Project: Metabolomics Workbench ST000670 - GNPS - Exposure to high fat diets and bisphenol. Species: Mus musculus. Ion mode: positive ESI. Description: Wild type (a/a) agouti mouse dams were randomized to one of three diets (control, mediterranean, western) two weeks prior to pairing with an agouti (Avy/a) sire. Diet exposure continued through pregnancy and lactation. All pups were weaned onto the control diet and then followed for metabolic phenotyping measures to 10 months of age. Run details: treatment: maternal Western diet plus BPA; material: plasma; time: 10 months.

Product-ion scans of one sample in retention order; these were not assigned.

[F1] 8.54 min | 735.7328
strong (>30%): 88.1121 339.2896 367.3220 631.5649 666.6000 709.7147 735.7332
medium (5-30%): 184.0718 264.2663 369.3490 604.5991 630.6166 644.5948 645.5957 648.6223 649.5737
weak (<5%): 622.6070 709.5172

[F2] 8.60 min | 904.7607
strong (>30%): 878.6974 904.7475
medium (5-30%): 184.0721 575.5032 844.6800
weak (<5%): 587.4642 589.4818 613.4810 615.4942 745.5846 769.6343 851.7211 869.7195 879.6839 887.7438

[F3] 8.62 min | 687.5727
strong (>30%): 149.0238 369.3505 391.2841 663.4471 687.5658
medium (5-30%): 147.1202 167.0367 243.2162 279.1576 295.2290 301.2198 319.2269 439.1988 495.2635 551.3273 607.3859 663.5726 663.6077

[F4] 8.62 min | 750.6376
strong (>30%): 369.3509 739.6361 750.6423
medium (5-30%): 88.1136 319.2323 687.5345 687.5792 739.4658 739.5452
weak (<5%): 282.2785 310.3256 383.3676 391.2820 495.2676 551.3465 651.6351 663.4514 669.5663

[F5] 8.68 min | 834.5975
strong (>30%): 804.5521 834.6046
medium (5-30%): 184.0727 414.2726 621.4835 692.6331 745.4780 804.6701
weak (<5%): 413.2666 621.5102 651.5361 657.5788 675.5934 692.6836 693.6202 774.6079 775.5208 799.6776

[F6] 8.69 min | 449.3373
strong (>30%): 59.0624 149.0233 391.2855 436.3446 449.3405
medium (5-30%): 167.0351 279.1681
weak (<5%): 59.0902 191.0704 209.0798 436.4092

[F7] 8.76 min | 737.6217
strong (>30%): 727.5642
medium (5-30%): 359.2198 737.6179
weak (<5%): 59.0617 725.2374 727.6454

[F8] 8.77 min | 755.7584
strong (>30%): 727.5624 737.6177
medium (5-30%): 720.5095 755.7563
weak (<5%): 88.1126 184.0755 359.2184 365.1379 369.3522 383.3658 384.3775 579.5387 650.6458 668.6576 720.5948 727.6505 737.4936 737.7377

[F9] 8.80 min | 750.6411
strong (>30%): 739.6334 750.6354
medium (5-30%): 369.3515 370.3534
weak (<5%): 88.1129 382.2058 618.6254 687.5569 688.5687 705.5320 709.3618 722.5923 723.5269 723.6010 723.6707 739.4928 739.5359 748.2413

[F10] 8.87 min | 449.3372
strong (>30%): 59.0621 293.2107 449.3410
weak (<5%): 59.0826 150.0660 293.1766

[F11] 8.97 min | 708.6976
strong (>30%): 672.6266 708.6979
medium (5-30%): 59.0622
weak (<5%): 632.6335

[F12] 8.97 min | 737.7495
strong (>30%): 88.1127 708.6946 737.7482
medium (5-30%): 632.6329 650.6443 672.6243
weak (<5%): 264.2681 282.2806 369.3520 383.3665 384.3674 435.3446 450.2938 575.5074 579.5314 708.4244 708.6168 720.5236

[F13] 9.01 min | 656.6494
strong (>30%): 605.5416 608.6303 656.6485
medium (5-30%): 268.3001 286.3110 313.2699 340.3571 565.5574 573.5557 590.6216 600.5778 608.5552 608.5901
weak (<5%): 383.3161 439.3868 591.3778 605.5748 639.3109

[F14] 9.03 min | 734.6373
strong (>30%): 184.0726 734.6352
medium (5-30%): 88.1115 383.3649 435.3481 437.3628 601.5169
weak (<5%): 317.2123 327.0829 369.3469 463.3730 489.3919 573.4858 573.4993 616.1807 627.2630 675.2319 732.2579

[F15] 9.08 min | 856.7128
strong (>30%): 846.6949 856.7151
medium (5-30%): 184.0729 647.4585 759.5759
weak (<5%): 646.6465 664.6633 711.3802 761.5046 773.5566 787.5626 788.6172 791.5587 796.5389 846.6005

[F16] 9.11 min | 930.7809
strong (>30%): 893.7228 930.7841
medium (5-30%): 577.5186 603.5372 631.4950
weak (<5%): 293.2116 605.4761 613.4833 629.4772 633.5104 639.5040 657.5112 806.5680 853.7305 872.7009 888.7676 895.7363 913.7452

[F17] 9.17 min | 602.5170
strong (>30%): 492.4014 602.5196
medium (5-30%): 88.1122 212.1184 251.0448 307.1068 363.1724 419.2385 475.2994 492.3695 492.4347
weak (<5%): 149.0308 175.1160 307.1294 492.1949 492.2529 492.3036 492.3468

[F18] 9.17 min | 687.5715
strong (>30%): 383.3308 687.5684
medium (5-30%): 492.4031 602.5232 602.5521
weak (<5%): 319.2293 363.1711 382.1124 530.4767 602.3251 602.4871 685.4442

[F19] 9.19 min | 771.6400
strong (>30%): 369.3519 771.6382
medium (5-30%): 59.0620 695.5784 730.5333 730.5630 730.6083
weak (<5%): 161.1328 184.0724 327.2297 367.3395 383.3351 589.5622 687.5558 687.5768 687.6484 730.6683 730.7034

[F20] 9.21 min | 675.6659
strong (>30%): 360.3525 640.6284
medium (5-30%): 675.6655
weak (<5%): 369.3522 616.1770 658.6374

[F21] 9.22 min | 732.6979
strong (>30%): 369.3514 580.5374 640.6292 695.5839 732.6920
medium (5-30%): 88.1129 184.0718 360.3510 370.3575 383.3245 387.3601 467.4147 523.4703 649.5912 658.6491 675.6642 684.5825 684.6175

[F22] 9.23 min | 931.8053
strong (>30%): 601.5198 881.7566 927.7680 931.7965
medium (5-30%): 599.5027 603.5370 899.7660 914.7759 916.7982
weak (<5%): 59.0616 578.5198 619.5271 631.5005 632.4981 658.5187 863.7545 896.7559 927.6608

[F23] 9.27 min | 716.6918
strong (>30%): 711.5688 716.6923
medium (5-30%): 59.0624 343.2243
weak (<5%): 325.2133 703.6920

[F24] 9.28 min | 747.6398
strong (>30%): 711.5671 716.6921 747.6399
medium (5-30%): 59.0629
weak (<5%): 88.0769 88.1126 184.0733 343.2267 369.3573 681.6240 687.6226 703.7050 711.6286 714.3922 716.5345 716.5601 716.5756 716.6126

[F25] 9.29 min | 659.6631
strong (>30%): 640.6288 641.6323
medium (5-30%): 360.3531 361.3559
weak (<5%): 638.5788

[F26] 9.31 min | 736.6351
strong (>30%): 734.5641 734.6453 736.6437
medium (5-30%): 184.0728 369.3511 437.3633 439.3787 463.3783 575.5057 603.5367 671.5793
weak (<5%): 367.3374 449.2888 465.3967 491.4108 701.5781 719.5782 719.6051

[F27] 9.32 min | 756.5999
strong (>30%): 756.6075
medium (5-30%): 355.2516 373.2633 696.5844 736.6415 745.6301 745.7338
weak (<5%): 184.0726 337.2441 369.3544 397.2949 415.3058 439.3744 575.5066 635.5289 714.5952 745.5403 745.5697

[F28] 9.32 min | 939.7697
strong (>30%): 696.5854 756.6083 939.7758
medium (5-30%): 355.2527 373.2638 575.5031 576.5031 578.5209 602.5253 756.5576 904.7481 922.7538
weak (<5%): 184.0732 617.5125 618.5160 640.5020 745.6303 745.7230

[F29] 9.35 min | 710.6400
strong (>30%): 687.5668 710.6439
medium (5-30%): 319.2261 369.3524
weak (<5%): 301.2163 341.2086 367.3395 551.5022 647.5774 687.6271 692.6284 692.6840

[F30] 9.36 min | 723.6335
strong (>30%): 710.6456 723.6393
medium (5-30%): 59.0626 369.3519 687.5719 688.6286 710.5597
weak (<5%): 88.1139 341.2066 367.3308 371.3568 636.6599 663.4540 675.6261 692.6398 706.5173 710.7273 711.5735
